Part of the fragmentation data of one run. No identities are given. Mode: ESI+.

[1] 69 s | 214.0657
m/z = 75.9999 81.0759 97.9940 98.9896 106.9962 115.8455 116.0032 117.0005 119.9982 135.0478 135.9727 136.9995 137.0840 137.9777 137.9971 144.8653 146.0051 147.0022 148.0021 150.0600 168.9545 176.0058 177.0107 181.8142 182.1228 195.1372 196.9006 206.9715
RA = 5.3 8.3 17.4 7.3 45.6 6.7 21.7 7.0 7.6 12.5 5.5 100.0 7.6 6.8 35.8 6.2 86.0 15.5 8.6 6.2 5.8 27.1 9.4 6.2 7.4 5.9 7.6 5.3

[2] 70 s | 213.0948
m/z = 97.9920 98.9855 107.0004 107.0192 108.9919 116.0045 116.9661 125.0094 135.0483 136.9995 138.0001 146.0050 147.0027 164.9464 176.0070 177.0040 195.0149 209.9823
RA = 38.9 7.8 7.4 6.9 8.3 26.9 5.6 9.5 6.0 100.0 15.0 92.5 14.1 6.6 17.0 7.8 6.0 5.6

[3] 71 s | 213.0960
m/z = 90.9841 97.9931 101.0070 106.9977 107.9950 109.0958 116.0033 116.9618 125.0114 134.9768 135.0488 136.9523 136.9995 137.0548 137.9995 146.0048 147.0075 176.0083 176.1021 177.0040 195.9078 211.1690 211.2065
RA = 9.5 36.2 7.6 28.2 9.8 6.1 16.6 7.6 8.6 8.5 17.6 9.8 100.0 9.1 9.9 86.4 11.9 26.5 6.1 10.4 7.3 6.0 8.5

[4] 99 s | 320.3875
m/z = 110.9869 134.9792 147.9495 161.0926 162.9717 163.9758 164.1170 164.9669 165.9652 165.9985 167.9113 168.9959 180.9821 198.9947 237.0832 239.0326 240.1343 240.9318 240.9852 241.9889 242.9848 255.0555 258.9927 259.0239 260.9811 261.9560 262.9875 318.0895
RA = 5.7 4.9 4.3 5.8 100.0 10.6 6.5 9.0 6.6 6.7 5.8 6.7 23.0 4.5 5.5 4.9 4.4 5.0 39.7 12.9 9.3 5.4 9.4 5.5 5.0 6.2 6.3 5.2

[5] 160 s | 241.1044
m/z = 116.9713 130.0300 134.9791 162.8956 162.9715 164.9284 180.9798 182.9723 184.9261 209.1526
RA = 8.0 5.4 7.4 6.4 100.0 5.7 34.6 6.0 5.7 6.0

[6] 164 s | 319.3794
m/z = 149.9600 162.9716 163.9792 164.9694 169.0992 178.9440 180.9819 181.0020 182.9763 198.9901 237.9691 239.0046 240.9496 240.9869 242.8870 242.9814 243.1165 244.9815 260.0044 317.2246
RA = 5.8 100.0 5.8 6.0 8.2 6.6 21.2 7.8 5.7 6.0 7.4 6.2 8.2 47.4 5.5 11.2 6.5 6.8 5.7 6.6

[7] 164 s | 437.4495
m/z = 124.9413 156.9449 167.0664 190.9543 208.0117 217.0793 233.0894 245.1154 251.9126 267.1401 274.8142 296.8717 298.9116 300.9120 315.0127 315.1928 320.0795 330.3705 334.0079 335.3948 362.9139 395.9754 408.0755 414.4308 435.1562
RA = 61.3 70.9 67.7 72.6 61.3 75.8 85.5 62.9 88.7 58.1 72.6 61.3 100.0 82.3 100.0 56.4 59.7 61.3 64.5 59.7 83.8 59.7 61.3 67.7 46.8

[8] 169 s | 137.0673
m/z = 90.9823 95.0853 97.9937 105.9782 106.9985 107.0851 107.9962 108.0116 114.9862 115.0054 115.9655 116.0039 116.9296 117.0028 119.0151 120.0942 121.0356 121.0866 122.0559 122.0999 124.0091 125.0097 127.0364 128.0138 134.9766 135.0347 135.0809
RA = 4.8 6.0 60.3 5.7 100.0 5.1 6.8 4.8 9.2 6.2 7.6 67.8 5.3 8.3 5.7 7.2 4.8 4.0 4.6 7.6 7.9 5.9 5.1 6.0 6.0 5.9 6.0

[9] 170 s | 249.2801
m/z = 105.0718 106.0662 107.0500 110.0581 112.1132 113.0810 126.1028 127.0867 138.0880 150.0791 162.0764 164.1245 165.0639 166.0842 168.1355 168.9890 169.0675 172.0853 177.0997 179.1115 187.0019 191.1133 204.1415 209.0808 221.1629 222.1647 222.9436 241.0300
RA = 7.7 10.9 9.3 7.7 8.3 8.6 8.8 20.7 14.4 8.0 8.5 10.0 7.7 12.1 7.7 14.5 8.5 8.3 15.8 11.3 9.3 7.7 7.7 11.7 100.0 15.0 9.8 8.8

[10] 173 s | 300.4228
m/z = 140.1412 141.1391 149.0307 162.0839 176.1152 178.0932 179.9595 180.9806 204.0306 205.1206 212.8580 220.1035 220.9288 223.1248 223.9477 225.0115 235.1645 237.1288 240.9831 242.0907 244.8850 263.0679 263.7305 263.9399 265.1406 266.0616 291.7583 298.2241
RA = 100.0 27.1 29.2 54.7 25.5 26.6 47.4 25.0 25.5 25.5 27.6 25.0 47.9 40.6 32.8 28.7 35.4 26.0 35.4 25.0 26.0 27.6 38.0 32.3 26.6 27.1 26.0 43.8

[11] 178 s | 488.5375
m/z = 164.0127 195.1097 222.1337 249.1103 256.7618 260.0082 269.0629 274.9171 288.9211 293.1310 302.0959 303.0512 303.1378 306.1523 313.0177 326.9084 329.1824 333.8959 334.1360 345.1328 347.1244 349.0809 366.4142 378.2469 399.1303 426.0606 427.1168 429.2578
RA = 85.7 100.0 69.8 65.1 74.6 65.1 69.8 73.0 65.1 68.3 71.4 69.8 66.7 65.1 73.0 69.8 85.7 77.8 65.1 82.6 71.4 69.8 92.1 92.1 77.8 65.1 76.2 79.4

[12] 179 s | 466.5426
m/z = 107.0522 142.0746 151.1150 159.1439 161.1331 173.1285 187.1463 199.1472 201.1619 227.1418 239.8763 294.2487 319.2398 320.2419 329.0739 329.1064 335.1913 336.0725 337.2506 338.2547 358.0750 412.2829 413.2842 414.2886 430.2943 431.2990 448.3013 449.3069
RA = 4.8 4.1 4.5 4.4 6.8 4.2 7.1 6.0 5.3 6.8 4.7 4.2 5.9 6.1 4.8 4.5 5.7 4.5 29.3 7.2 4.2 100.0 42.1 6.0 63.3 20.9 26.3 7.9

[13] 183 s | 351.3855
m/z = 109.0955 113.0930 121.0599 136.9723 141.0944 161.0573 162.9820 165.0922 177.0938 193.9966 207.1090 209.1557 219.0718 233.0957 244.1355 257.1284 275.0429 275.1103 279.1394 288.0624 303.2276 308.9926 313.9087 314.1202 318.2137 320.9099 341.1739 349.1952
RA = 20.6 24.7 21.5 20.6 20.2 22.4 20.2 22.9 21.5 20.2 21.1 20.2 23.8 20.6 23.3 26.0 21.1 22.0 21.5 20.6 21.5 22.0 20.2 22.4 21.1 21.1 21.1 100.0

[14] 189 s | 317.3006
m/z = 95.0484 134.9768 140.0233 161.0950 162.9713 163.9741 165.0588 166.9714 169.1019 179.0718 179.0980 179.1357 180.0397 180.9826 195.0399 200.0429 205.1463 239.0056 239.1365 240.9852 241.9885 244.9100 249.1036 258.9933 281.1874 297.1771 315.1598 315.2246
RA = 4.4 5.2 4.8 4.9 75.7 4.8 5.0 4.9 6.0 5.7 4.5 5.5 4.6 29.7 4.8 4.6 4.6 4.5 4.7 100.0 4.8 5.1 4.7 5.1 4.4 9.8 4.5 20.0

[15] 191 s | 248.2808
m/z = 93.0762 109.1020 119.0780 121.0292 125.0683 132.0410 151.0415 156.0638 162.9729 163.0379 163.0846 165.0998 175.0835 176.0926 177.0988 177.9182 178.0501 189.0843 190.0740 191.1139 202.0630 202.9975 204.0862 219.1486 221.0049 228.1342 235.1568 242.0816
RA = 16.5 22.7 17.6 19.0 68.5 18.3 16.5 19.4 28.9 19.4 33.3 16.5 24.5 100.0 24.9 18.3 22.3 20.2 26.7 19.8 22.7 20.2 16.5 98.5 20.9 19.0 20.5 16.5

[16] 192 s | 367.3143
m/z = 118.8785 121.0994 123.0428 125.0639 132.0869 135.0741 161.9703 169.0488 178.0883 199.0931 205.1152 223.1282 224.1042 231.2798 247.1732 277.1028 282.1161 287.1302 289.1379 291.1881 292.0063 292.9292 321.1169 331.2578 336.1247 339.1301 365.1915 365.2306
RA = 31.0 31.7 55.7 29.6 30.3 28.9 38.0 36.6 35.2 55.7 28.2 28.2 28.2 34.5 41.6 28.2 40.8 42.3 30.3 38.7 28.9 28.2 36.6 29.6 28.9 34.5 100.0 29.6

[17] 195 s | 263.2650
m/z = 117.0910 128.0724 156.0838 164.0628 165.0615 173.1521 178.0710 179.0786 182.0961 184.9804 186.9531 187.9993 188.0511 188.0948 189.0675 196.1727 206.1137 207.0783 219.1101 221.0897 222.0930 224.0772 230.1010 233.0897 236.1497 244.1199 247.2168 261.1396
RA = 30.0 26.7 24.4 29.4 25.6 26.7 65.6 51.7 33.4 24.4 28.9 26.1 31.7 29.4 25.0 23.9 23.9 27.2 30.0 100.0 37.8 28.9 25.0 47.8 23.9 26.1 26.7 33.4

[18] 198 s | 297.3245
m/z = 101.0059 133.0673 145.0634 148.9847 153.0706 155.0811 174.0797 177.1308 182.0799 189.0975 193.1411 199.1350 205.0609 206.1336 208.0521 218.9731 221.1240 222.0059 222.1275 223.1498 224.0682 236.9767 251.1797 261.1449 273.1808 278.2273 281.1108 295.1635
RA = 15.1 14.3 15.6 12.7 15.6 13.7 16.7 14.8 14.0 12.7 15.4 14.5 14.3 13.5 12.9 18.9 19.9 13.7 20.5 13.7 14.0 12.4 12.9 12.9 12.4 14.0 15.1 100.0

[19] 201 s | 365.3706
m/z = 135.0398 145.0593 149.0532 163.0278 165.0502 166.0928 167.1078 178.0908 192.0173 195.0950 205.0806 207.0990 208.0976 209.1042 223.0910 224.1011 229.0712 261.1429 262.1458 263.1191 277.1119 286.3093 301.1421 319.1481 320.1544 330.1829 331.1839 363.1733
RA = 10.3 6.4 11.2 4.9 8.9 5.0 5.0 6.1 4.9 7.8 35.8 100.0 11.9 6.8 8.4 5.0 10.9 38.2 6.6 14.0 8.4 6.2 8.8 36.2 7.1 5.9 21.5 10.4

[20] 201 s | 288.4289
m/z = 93.0321 105.0695 109.0314 109.0652 120.0994 123.0750 125.0928 130.0662 145.1002 147.0819 149.0989 165.0232 181.0468 191.1030 199.0593 209.1299 212.9877 214.8835 215.1082 219.0983 221.0465 223.0300 229.0725 249.1886 250.1255 255.2049 271.1458 273.1801
RA = 62.3 100.0 59.7 62.3 72.7 57.1 54.5 55.8 97.4 54.5 58.4 70.1 94.7 61.0 57.1 55.8 62.3 57.1 97.4 57.1 61.0 55.8 58.4 71.4 63.6 63.6 68.8 76.6

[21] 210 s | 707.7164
m/z = 80.1043 122.8310 189.0321 205.0828 207.0964 208.1055 211.0681 217.0797 225.0763 241.0773 241.1107 247.0887 284.1183 291.1474 313.0282 317.0968 319.1494 321.1597 331.1852 333.2127 363.1481 363.1727 365.1915 366.1966 379.1664 401.2080 430.9249 480.2577
RA = 10.7 7.2 7.1 11.1 15.2 7.0 6.4 8.2 7.5 9.1 7.4 6.5 7.0 7.0 7.5 6.8 22.6 6.7 10.4 6.7 7.7 10.7 100.0 21.4 7.4 7.2 8.0 7.1

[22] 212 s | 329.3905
m/z = 127.0729 153.0902 155.0809 159.1211 163.0708 170.1929 178.9466 189.1658 201.0910 207.0286 217.1262 223.0773 242.1092 243.1723 250.1723 251.1300 253.1448 257.9711 258.0031 261.0628 275.1607 275.2017 285.9451 291.1957 295.0438 309.1893 311.1189 327.0912
RA = 59.5 54.7 59.5 54.7 55.9 61.9 53.6 100.0 61.9 66.6 57.2 63.1 57.2 55.9 60.7 65.5 55.9 70.2 65.5 59.5 60.7 61.9 57.2 58.3 54.7 94.0 61.9 60.7

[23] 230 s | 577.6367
m/z = 110.0309 132.9937 206.0478 235.0590 263.1356 271.0734 295.0336 316.1969 329.7885 341.0853 396.0824 419.2256 495.3121 502.1954 503.2393 509.2608
RA = 63.5 55.6 68.3 60.3 81.0 61.9 55.6 58.7 55.6 100.0 61.9 74.6 63.5 69.8 61.9 55.6

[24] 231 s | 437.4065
m/z = 120.0984 136.9737 147.0817 173.0969 195.0871 201.0729 217.1145 231.0041 234.9950 239.0293 275.1575 287.1780 289.1100 332.1342 357.2024 365.1957 373.1938 391.0850 393.7179 395.1366 396.1577 402.9629 406.1887 413.0386 421.0230 428.2970 435.2214 435.2762
RA = 55.4 63.5 56.7 56.7 63.5 58.1 66.2 64.9 71.6 55.4 56.7 56.7 60.8 55.4 100.0 59.5 60.8 62.2 82.4 62.2 55.4 74.3 74.3 56.7 62.2 59.5 68.9 56.7

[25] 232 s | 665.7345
m/z = 177.9632 186.1512 190.8169 239.0878 254.0774 255.0806 262.7936 274.1056 275.1014 326.1922 337.1062 373.1591 411.1805 421.0598 437.1902 443.1031 447.1878 486.8639 507.2692 508.9870 536.2731 536.6418 550.9373 583.8264 585.9052 591.1475 612.4531 619.0594
RA = 68.6 74.5 72.6 70.6 84.3 68.6 70.6 68.6 100.0 96.1 96.1 72.6 80.4 72.6 72.6 80.4 68.6 96.1 88.2 78.4 96.1 80.4 72.6 86.3 72.6 92.2 72.6 74.5

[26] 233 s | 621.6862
m/z = 133.9846 177.0884 195.1094 223.1220 277.1746 277.2066 317.1956 319.0801 346.0607 368.2327 369.0923 371.0482 387.0544 389.1947 403.0869 433.2198 436.0031 437.1880 443.1702 482.2607 483.3712 501.1394 532.1068 547.9804 567.3577 579.1389 619.3864
RA = 61.7 81.7 73.3 88.3 71.7 58.3 60.0 80.0 58.3 86.7 60.0 80.0 73.3 80.0 100.0 71.7 71.7 65.0 66.7 63.3 63.3 61.7 58.3 58.3 73.3 81.7 76.6

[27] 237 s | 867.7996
m/z = 195.0204 249.1161 301.1624 315.1082 367.1872 375.6503 390.2041 391.1165 410.9588 437.1874 439.1976 453.1635 454.1671 454.3569 455.1700 456.1625 456.2057 457.2115 499.2836 588.9291 607.0878 619.1784 627.1207 643.1974 648.8921 714.1630 728.9681 787.3052
RA = 5.7 4.0 3.9 3.7 3.5 4.9 4.1 4.4 4.2 6.1 3.5 100.0 25.6 3.6 12.1 9.3 3.5 4.3 3.6 3.8 4.9 3.7 4.4 3.7 3.8 3.6 4.1 3.6

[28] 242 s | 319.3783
m/z = 95.0465 97.1002 105.0707 120.0768 129.0624 151.0172 162.9720 173.0919 180.9855 185.1294 189.0813 202.0952 212.9048 219.1014 224.1548 227.1107 239.1603 240.9842 241.0586 241.1756 253.0861 261.1484 290.2178 299.2047 301.2284 317.1656 317.2155 317.3130
RA = 8.0 8.5 6.9 8.9 7.2 7.2 100.0 6.9 10.9 7.2 7.2 8.5 7.3 6.9 6.7 7.5 14.7 28.4 7.0 8.0 7.5 6.7 6.7 12.6 7.5 7.0 10.2 7.3

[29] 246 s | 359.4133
m/z = 106.0786 108.9609 110.1046 121.0629 123.1156 137.0982 145.0955 146.0678 157.0699 158.0739 159.1315 162.9848 181.0998 185.1294 235.1294 247.0043 283.1163 288.9131 299.1324 300.9095 301.1467 316.2576 319.2086 323.1990 334.2304 343.2280 352.1321 357.2034
RA = 51.6 55.9 57.0 100.0 47.3 57.0 47.3 55.9 55.9 54.8 48.4 52.7 54.8 51.6 49.5 59.1 51.6 57.0 53.8 51.6 59.1 53.8 62.4 78.5 63.4 87.1 51.6 87.1

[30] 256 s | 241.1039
m/z = 95.0833 127.0363 146.8574 147.9493 149.1255 151.0585 160.9536 162.9719 163.9639 165.0997 168.0865 180.9829 181.9912 182.0878 183.0942 184.0613 185.0479 189.1029 194.1211 200.0991 212.1010 215.1459 216.1071 220.8895 221.0433 221.1527 239.1247 239.1678
RA = 7.3 5.3 6.7 8.5 4.7 6.5 5.7 100.0 5.8 5.7 4.7 27.1 9.9 5.4 10.1 4.9 4.7 5.7 5.7 8.4 5.8 4.6 6.6 7.7 8.2 5.8 5.0 6.2

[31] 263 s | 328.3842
m/z = 109.0501 113.9834 119.0802 158.0838 184.8991 190.0235 194.1683 197.1296 199.0676 201.9753 207.0287 214.9826 229.0806 230.1009 239.0909 243.0964 249.9963 255.2302 275.1081 281.2943 284.1414 285.2808 290.1192 295.1876 300.8932 303.1963 309.1743 326.2571
RA = 58.3 76.4 61.1 94.5 61.1 57.0 50.0 80.5 55.6 55.6 62.5 57.0 59.7 55.6 51.4 52.8 66.7 52.8 62.5 77.8 69.4 100.0 55.6 54.2 69.4 57.0 51.4 55.6

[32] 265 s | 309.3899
m/z = 116.0233 117.0716 118.0705 155.9470 170.0918 173.0839 177.0937 194.1489 195.1011 203.1818 207.0966 219.1306 235.1310 236.2168 247.1324 249.1350 263.2391 266.2158 270.1276 272.8784 289.1676 289.1913 289.2300 290.2121 294.2004 307.1450 307.1799 307.2230
RA = 16.2 19.8 15.9 17.3 20.1 21.9 15.2 18.7 17.3 14.8 100.0 15.5 20.5 18.0 24.0 15.2 15.9 17.0 17.0 17.3 17.7 18.7 79.8 17.0 15.5 17.3 18.0 17.7

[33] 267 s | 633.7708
m/z = 136.9373 145.8514 217.0942 231.9549 243.0827 247.1042 291.9422 321.1630 328.2240 329.2276 329.2796 330.2264 331.2141 337.0407 344.7667 346.1757 347.1649 352.1431 360.8439 374.1903 378.8737 390.1258 423.2229 441.2834 444.3819 506.1096 598.3784 631.3087
RA = 7.6 6.0 6.6 4.7 6.0 5.1 5.5 6.1 100.0 28.5 5.3 17.6 5.3 7.2 5.4 5.7 6.5 5.4 6.5 4.9 5.7 5.1 5.3 6.2 5.0 4.9 5.1 4.7

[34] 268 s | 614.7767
m/z = 123.1180 138.9802 237.7918 246.1390 282.0596 282.9023 288.2288 305.1333 305.2028 307.1247 309.0980 309.1505 309.2398 310.2438 325.1697 328.0717 328.2237 329.0996 329.1684 329.2273 330.2272 332.2313 374.8802 429.1345 502.3350 505.8598 572.8748 578.1016
RA = 3.0 2.5 3.0 3.0 3.4 3.0 3.3 2.8 3.0 2.8 3.0 2.6 17.6 8.2 2.6 3.0 100.0 3.1 4.7 42.0 6.5 2.9 3.3 2.6 2.6 2.7 2.8 2.6

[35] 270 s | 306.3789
m/z = 109.1002 117.0691 131.0825 136.0891 148.0999 160.0843 165.0488 166.0911 173.1292 174.1365 175.0690 175.1096 175.1443 197.1329 207.0966 207.1839 219.1105 234.1527 243.1762 250.1920 258.9380 267.1930 269.2362 272.1695 284.9745 288.2314 289.2331 290.2318
RA = 14.0 23.7 15.1 12.6 14.2 12.9 11.7 12.0 13.7 21.2 12.9 11.5 12.0 11.5 21.5 14.0 13.4 15.6 17.3 12.6 12.3 13.7 12.0 12.3 12.3 100.0 52.2 12.9

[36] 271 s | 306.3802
m/z = 121.0228 131.0798 132.0891 149.9920 165.0846 171.0743 173.1332 175.1056 175.1451 179.1067 181.1202 189.0320 195.1374 196.0752 200.1388 207.0968 217.0709 217.1501 222.2463 230.9571 231.2102 235.8441 247.1293 288.2307 289.1646 289.2300 290.0992 290.2585
RA = 38.2 39.7 35.1 31.3 38.9 33.6 38.9 32.8 40.5 34.4 42.0 37.4 32.8 37.4 30.5 81.7 38.9 40.5 30.5 46.6 32.8 46.6 34.4 100.0 31.3 61.1 31.3 36.6

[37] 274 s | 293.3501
m/z = 76.9830 105.0012 117.0693 139.1182 154.1210 158.9605 160.1279 160.9914 161.1384 163.1115 169.0811 181.1225 199.9499 226.9454 229.1118 231.2029 233.0833 235.0987 236.0729 253.0400 255.2010 269.0885 273.2166 275.1673 275.2014 277.2144 291.0891 291.1890
RA = 43.7 45.6 46.6 52.4 41.7 51.5 44.6 43.7 66.0 60.2 43.7 41.7 44.6 50.5 46.6 46.6 54.4 46.6 62.1 49.5 48.5 44.6 56.3 46.6 49.5 70.9 42.7 100.0

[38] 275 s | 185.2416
m/z = 95.0787 97.0615 97.0993 99.0766 107.0892 109.0989 110.0998 111.0757 116.9984 121.0979 125.0954 125.1302 126.1319 128.0678 137.0607 139.0573 143.1033 143.1438 149.1307 150.1412 162.9744 165.9753 167.0859 167.1426 170.0139 173.0603 176.0916 181.0530
RA = 8.2 12.5 6.5 6.9 13.3 12.7 6.3 10.1 6.6 6.2 6.0 7.7 6.8 7.4 7.4 6.9 6.0 5.7 100.0 13.0 6.2 6.0 7.1 44.1 6.6 10.4 8.0 5.7

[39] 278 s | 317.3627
m/z = 133.0970 141.0446 149.1317 153.0139 157.0995 159.0784 162.9715 167.1394 171.0688 185.1526 187.1570 203.1335 222.1392 223.0995 233.0682 240.9836 241.1069 246.9570 259.1273 267.1988 275.2112 277.2186 296.7073 299.1975 300.2042 306.1239 315.1857 315.2222
RA = 11.8 14.3 17.7 12.1 11.3 11.8 14.3 19.7 13.3 20.7 12.1 11.6 12.6 25.9 13.1 47.0 13.1 11.6 11.6 15.8 12.1 20.9 11.6 100.0 12.1 14.3 26.1 28.3

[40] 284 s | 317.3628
m/z = 140.0681 156.0390 162.9725 174.1117 177.1203 180.9821 191.1415 192.0614 193.1992 217.1177 236.0548 237.1138 240.9841 247.0885 251.1461 259.1264 260.0080 274.9135 275.0950 277.2094 290.1566 295.1877 299.1611 299.1955 300.1982 313.1829 315.1965 315.2227
RA = 18.4 17.7 57.9 15.5 16.8 16.1 15.5 18.0 13.9 21.2 13.9 13.9 54.8 14.2 16.8 15.2 13.9 15.5 15.2 15.8 16.1 16.8 21.5 100.0 50.6 14.6 46.5 72.5

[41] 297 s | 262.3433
m/z = 47.0373 105.0695 119.0519 121.0970 122.0956 123.1022 134.0951 159.1186 160.1166 161.9877 178.9387 179.1437 184.0774 184.1584 192.9336 199.0675 200.9528 201.9554 203.0370 213.0816 217.0969 219.0951 219.1717 223.9519 227.0924 228.0349 243.0917 260.0879
RA = 24.3 45.9 33.0 18.8 100.0 21.1 20.2 25.2 19.7 22.9 22.0 23.4 19.7 19.3 21.1 19.7 21.1 21.1 20.6 31.2 19.7 32.1 20.6 28.9 28.9 19.3 26.2 21.6

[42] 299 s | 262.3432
m/z = 88.8972 103.0512 105.0691 106.8958 107.0852 113.9814 122.0952 122.9082 134.0977 149.1816 180.9622 181.0104 183.0802 185.0076 185.1375 241.1354 243.0704 250.9602 259.0049 259.0913 259.1234 260.2039 260.2392
RA = 19.8 19.8 85.9 17.0 22.2 18.9 100.0 17.0 18.4 21.7 20.3 17.0 23.1 19.8 17.0 23.6 19.3 18.9 16.5 20.3 17.5 16.5 18.9

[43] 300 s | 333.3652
m/z = 117.0674 119.0846 137.0573 151.0727 153.0585 165.0827 179.9625 188.0769 195.0957 198.8629 205.1190 206.1253 207.0958 223.0866 224.1280 236.1926 246.1574 247.1633 257.1131 258.1218 263.1200 263.1587 278.1487 280.1644 287.1630 293.0313 313.1798 331.1872
RA = 5.1 4.3 4.5 9.6 4.3 4.5 4.9 7.8 4.5 4.7 12.9 5.2 5.5 4.4 5.1 4.3 100.0 7.2 8.2 5.4 4.8 6.3 13.6 6.1 5.9 5.3 10.5 6.1

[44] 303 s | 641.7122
m/z = 131.0802 165.0852 188.1029 207.0932 210.1092 217.0807 233.0775 246.1553 264.1568 267.1287 268.1422 275.1474 278.1495 285.1424 288.1688 315.1904 331.1856 332.1819 333.2000 334.2089 355.1837 356.1884 357.2319 359.2241 372.1876 382.2351 396.1738 639.3884
RA = 6.6 6.3 6.9 11.9 6.0 6.4 6.9 33.7 5.9 6.4 17.5 7.3 7.2 8.4 6.4 10.6 27.6 8.6 100.0 22.4 55.4 24.5 7.4 8.4 6.3 6.8 6.6 13.7

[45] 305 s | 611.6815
m/z = 131.1164 167.1067 181.0909 189.0743 199.1685 211.1079 229.1236 230.1325 243.1452 247.1401 251.1898 286.2251 293.2083 307.2229 308.2280 325.2369 326.2453 328.2926 337.1821 343.2520 344.2592 363.2878 383.2586 387.2393 403.3374 455.3524 480.3800 579.4669
RA = 10.7 11.1 16.4 10.1 10.1 76.6 66.9 11.9 17.6 38.6 10.7 11.9 12.9 53.5 23.4 100.0 17.8 10.3 11.1 26.0 14.5 10.1 11.9 10.1 10.7 12.1 12.5 19.4

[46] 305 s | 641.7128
m/z = 121.0520 133.0909 150.0952 173.1333 188.1273 205.1619 206.1680 207.1435 246.2117 247.2171 268.1951 278.2145 285.1991 287.2241 288.2357 309.2106 313.2512 315.2615 316.2656 331.2554 332.2574 333.2771 334.2796 337.2456 349.2418 355.2632 356.2668 357.2369
RA = 4.5 4.4 4.4 3.8 4.3 6.8 9.7 15.8 23.0 4.7 4.0 4.7 5.6 7.3 4.9 4.9 7.3 8.2 6.2 10.1 10.3 100.0 24.0 8.6 7.1 34.1 10.1 3.9

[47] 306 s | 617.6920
m/z = 149.1263 166.1329 195.1450 206.1723 207.1437 208.1501 209.1595 229.1305 235.1828 246.2093 275.2612 287.2253 288.2294 304.2357 307.2249 309.2719 310.2766 315.2614 316.2650 331.2352 331.2548 332.2595 333.2769 334.2807 335.2792 345.2729 349.2410 367.2738
RA = 4.7 5.5 3.7 5.1 28.5 8.2 4.6 5.8 4.9 4.2 3.5 21.7 4.2 3.4 5.5 50.6 17.6 15.5 9.4 8.8 6.6 6.2 100.0 23.3 4.6 3.3 7.8 3.9

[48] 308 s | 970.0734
m/z = 211.0620 223.0639 229.0741 241.0705 251.0925 269.1045 291.1241 309.1348 313.1433 331.1568 332.1581 333.1714 349.1675 350.1699 355.1823 367.1776 373.1775 485.2103 503.2608 515.2625 521.2692 543.2908 623.3589 624.3666 659.3771 663.3813 665.3950 687.3785
RA = 22.8 11.0 24.0 16.7 13.0 14.2 33.1 15.6 10.5 89.7 25.6 10.2 100.0 28.8 10.5 42.3 13.0 12.6 15.1 12.8 9.9 12.5 10.5 14.1 13.5 20.6 22.3 15.6

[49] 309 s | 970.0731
m/z = 211.0602 229.0739 241.0667 251.0945 259.0842 269.1024 291.1250 295.1216 307.1169 309.1354 331.1556 332.1568 337.1718 349.1671 350.1685 351.1722 355.1838 367.1765 368.1773 377.1646 435.1940 503.2628 515.2640 543.2979 583.3263 623.3552 659.3837 665.3965
RA = 9.2 10.2 6.7 12.8 6.8 15.7 24.4 7.1 6.6 23.4 100.0 17.2 10.1 78.9 22.0 9.2 25.9 34.4 8.5 9.2 7.0 19.3 10.4 12.6 10.3 19.3 10.7 16.7

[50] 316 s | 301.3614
m/z = 105.0708 117.0665 118.0878 120.0876 130.9982 133.1008 141.0703 154.0791 155.1058 159.1162 161.1026 162.9702 181.1119 183.1151 187.1435 193.0664 197.1268 199.1496 204.1103 218.1861 235.1294 239.1710 245.1531 259.1592 263.1391 265.1934 283.2023 299.2007
RA = 22.9 33.6 21.3 20.9 26.6 20.9 29.9 20.9 20.5 23.3 22.5 33.2 20.9 21.3 66.8 23.8 38.9 21.3 21.7 22.5 20.9 22.1 35.2 32.8 22.5 51.2 22.1 100.0

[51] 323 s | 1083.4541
m/z = 236.0302 371.1563 417.2193 479.0046 480.0121 481.0044 482.0163 483.0015 483.9989 512.3110 514.9817 516.9797 517.9847 518.9757 520.9759 550.9560 551.9684 552.9567 553.9575 554.9562 555.0889 555.9633 556.9532 799.0243 869.2921 899.0334 996.1580 1015.1190
RA = 13.7 9.3 9.5 25.0 9.8 42.6 8.4 24.0 8.2 8.6 43.7 31.5 18.4 21.9 11.5 49.0 15.5 100.0 34.2 48.1 14.2 16.6 11.5 10.2 9.5 9.3 9.3 8.4

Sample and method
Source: Cyanobacteria
Acquired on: maXis
Preparation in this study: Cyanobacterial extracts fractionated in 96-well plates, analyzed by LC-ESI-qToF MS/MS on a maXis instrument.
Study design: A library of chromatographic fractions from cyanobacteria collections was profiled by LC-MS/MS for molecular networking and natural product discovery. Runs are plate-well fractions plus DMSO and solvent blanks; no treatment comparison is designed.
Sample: method: LC-ESI-qToF MS/MS, maXis
Study: Cyanobacteria
